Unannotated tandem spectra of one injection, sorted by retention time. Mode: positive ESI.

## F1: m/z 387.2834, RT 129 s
81.092 | 13; 97.057 | 45; 98.062 | 35; 99.074 | 51; 101.055 | 35; 105.068 | 54; 122.063 | 26; 128.912 | 11; 271.204 | 100; 308.949 | 33; 317.106 | 27; 338.921 | 11; 344.187 | 49; 346.006 | 31; 348.150 | 42; 367.985 | 36; 368.138 | 36; 372.105 | 33; 378.771 | 15; 385.380 | 23

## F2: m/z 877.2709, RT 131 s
97.007 | 5; 136.071 | 3; 160.057 | 15; 206.172 | 11; 293.096 | 100; 294.104 | 31; 295.101 | 32; 297.113 | 16; 315.059 | 7; 315.149 | 17; 326.822 | 9; 384.983 | 16; 446.250 | 4; 489.212 | 8; 511.243 | 10; 652.177 | 3

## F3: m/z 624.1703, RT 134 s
94.057 | 11; 100.023 | 8; 102.031 | 9; 102.091 | 6; 114.052 | 6; 116.051 | 5; 120.079 | 4; 122.054 | 4; 123.061 | 10; 173.088 | 8; 287.059 | 4; 293.096 | 9; 295.031 | 5; 327.061 | 6; 331.049 | 40; 332.044 | 12; 333.042 | 6; 337.063 | 4; 362.086 | 51; 363.091 | 12; 389.099 | 9; 406.115 | 4; 442.120 | 7; 443.103 | 5; 580.195 | 100; 581.192 | 51; 582.194 | 38; 583.202 | 10

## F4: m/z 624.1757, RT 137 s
94.055 | 2; 100.019 | 9; 102.034 | 4; 120.992 | 2; 122.056 | 15; 293.106 | 3; 331.048 | 15; 332.050 | 3; 362.080 | 49; 363.081 | 9; 364.102 | 2; 388.096 | 11; 580.191 | 100; 580.400 | 2; 581.196 | 33; 582.192 | 17; 583.186 | 4

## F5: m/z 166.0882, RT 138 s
91.050 | 13; 92.050 | 3; 93.062 | 4; 94.065 | 3; 102.046 | 8; 103.051 | 76; 104.055 | 8; 105.061 | 2; 107.040 | 3; 108.052 | 2; 118.060 | 3; 120.079 | 100; 121.081 | 23

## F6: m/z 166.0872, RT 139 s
91.048 | 10; 102.044 | 6; 103.050 | 86; 104.057 | 10; 107.045 | 6; 118.059 | 2; 120.078 | 100; 121.082 | 10

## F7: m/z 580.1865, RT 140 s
122.068 | 32; 293.087 | 18; 293.196 | 22; 315.083 | 100; 317.088 | 27; 362.108 | 42; 386.041 | 25; 411.168 | 27; 450.417 | 5; 504.984 | 8

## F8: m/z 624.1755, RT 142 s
94.059 | 3; 100.019 | 11; 102.036 | 5; 116.048 | 2; 122.058 | 12; 331.048 | 3; 362.082 | 25; 363.087 | 5; 364.091 | 2; 442.118 | 3; 580.190 | 100; 581.191 | 29; 582.190 | 15; 583.195 | 2

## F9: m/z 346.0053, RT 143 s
97.071 | 58; 99.084 | 4; 99.939 | 10; 101.955 | 6; 104.052 | 9; 110.051 | 5; 111.097 | 22; 112.097 | 79; 116.981 | 7; 120.083 | 22; 132.050 | 9; 132.949 | 5; 133.048 | 4; 136.111 | 7; 136.968 | 4; 145.981 | 4; 147.975 | 6; 159.001 | 9; 185.851 | 6; 212.015 | 4; 258.033 | 33; 259.026 | 7; 284.042 | 9; 300.019 | 8; 302.023 | 100; 302.285 | 4; 303.039 | 22; 304.043 | 9

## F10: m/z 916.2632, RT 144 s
77.959 | 9; 122.067 | 13; 293.096 | 14; 315.071 | 14; 315.179 | 8; 345.810 | 7; 365.066 | 10; 389.094 | 18; 579.612 | 4; 580.204 | 26; 580.674 | 7; 580.789 | 6; 581.206 | 33; 581.382 | 15; 581.838 | 4; 582.199 | 100; 583.181 | 42; 586.017 | 4; 587.512 | 7; 592.914 | 4; 624.152 | 7; 625.204 | 6; 626.159 | 48; 627.183 | 29; 628.156 | 12; 628.631 | 4; 688.168 | 10; 870.574 | 18

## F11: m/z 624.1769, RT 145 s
94.060 | 3; 100.015 | 8; 102.036 | 10; 116.048 | 3; 122.058 | 16; 126.032 | 4; 293.099 | 2; 331.053 | 5; 362.082 | 39; 363.083 | 8; 364.082 | 3; 388.100 | 3; 406.106 | 2; 442.115 | 4; 580.192 | 100; 581.196 | 30; 582.186 | 21; 583.192 | 4

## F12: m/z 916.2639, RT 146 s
94.065 | 13; 122.054 | 18; 278.813 | 7; 285.098 | 14; 293.001 | 7; 315.072 | 14; 333.055 | 16; 390.120 | 8; 410.148 | 27; 495.149 | 13; 577.024 | 8; 580.181 | 23; 581.199 | 100; 582.177 | 71; 582.424 | 21; 583.193 | 54; 583.858 | 8; 584.188 | 13; 596.316 | 9; 617.004 | 8; 624.170 | 26; 625.185 | 39; 625.679 | 8; 626.168 | 58; 626.867 | 8; 628.294 | 7; 647.286 | 12; 698.127 | 9

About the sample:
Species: Homo sapiens
Instrument: micrOTOF-Q II
Data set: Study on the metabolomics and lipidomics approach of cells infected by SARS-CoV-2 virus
